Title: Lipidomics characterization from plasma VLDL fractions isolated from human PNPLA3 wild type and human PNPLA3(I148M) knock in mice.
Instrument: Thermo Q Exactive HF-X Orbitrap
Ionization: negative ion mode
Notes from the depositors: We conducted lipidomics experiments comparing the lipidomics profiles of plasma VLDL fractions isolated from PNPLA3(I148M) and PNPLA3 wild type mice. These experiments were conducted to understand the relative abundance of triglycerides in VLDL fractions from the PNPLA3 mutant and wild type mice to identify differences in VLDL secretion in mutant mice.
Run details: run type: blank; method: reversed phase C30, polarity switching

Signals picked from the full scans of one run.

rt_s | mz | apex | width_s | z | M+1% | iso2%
5 | 1733.9471 | 3.9e5 | 4 | 1 | 44 | -
5 | 1833.9368 | 3.1e5 | 4 | 1 | 37 | -
5 | 1965.9247 | 3.1e5 | 4 | - | - | -
10 | 248.9049 | 4.9e5 | 15 | - | - | -
20 | 357.0622 | 5.7e5 | 6 | 1 | 18 | -
20 | 383.0777 | 4.5e5 | 4 | 1 | 26 | -
20 | 401.0878 | 3.2e5 | 6 | - | - | -
20 | 209.0454 | 3.0e5 | 4 | - | - | -
21 | 248.8980 | 6.1e5 | 4 | - | - | -
25 | 248.9023 | 6.0e5 | 6 | - | - | -
30 | 249.0439 | 6.1e5 | 6 | - | - | -
35 | 248.8999 | 6.3e5 | 6 | - | - | -
40 | 249.0431 | 5.6e5 | 4 | - | - | -
46 | 357.0621 | 5.0e5 | 5 | 1 | 26 | -
46 | 401.0880 | 3.6e5 | 4 | - | - | -
48 | 248.8975 | 4.6e5 | 5 | - | - | -
57 | 357.0621 | 3.8e5 | 5 | - | - | -
57 | 225.9083 | 3.2e5 | 44 | - | - | -
58 | 210.8838 | 1.0e6 | 161 | - | - | -
61 | 1665.9511 | 2.5e6 | 4 | 1 | 35 | 7
61 | 1565.9586 | 2.4e6 | 4 | 1 | 34 | 6
61 | 1465.9674 | 2.1e6 | 4 | 1 | 35 | 6
61 | 1765.9402 | 2.0e6 | 4 | 1 | 33 | 7
61 | 1865.9308 | 1.3e6 | 4 | 1 | 34 | 7
61 | 1365.9755 | 1.3e6 | 8 | 1 | 35 | 11
61 | 1265.9830 | 8.7e5 | 6 | 1 | 27 | -
61 | 249.0455 | 6.7e5 | 36 | - | - | -
61 | 1633.9502 | 6.0e5 | 4 | 1 | 37 | -
61 | 1965.9208 | 5.7e5 | 4 | 1 | 35 | -
61 | 248.9045 | 5.3e5 | 13 | - | - | -
61 | 1733.9458 | 4.9e5 | 4 | 1 | 39 | -
61 | 1305.9542 | 4.7e5 | 4 | - | - | -
61 | 1405.9493 | 4.7e5 | 4 | 1 | 23 | -
61 | 1205.9632 | 4.0e5 | 4 | 1 | 23 | -
61 | 1165.9897 | 3.8e5 | 8 | - | - | -
61 | 1105.9686 | 3.3e5 | 4 | - | - | -
61 | 1505.9417 | 2.9e5 | 4 | - | - | -
62 | 1533.9570 | 4.9e5 | 4 | 1 | 28 | -
62 | 1433.9654 | 3.7e5 | 5 | 1 | 37 | -
72 | 242.1764 | 3.3e5 | 10 | - | - | -
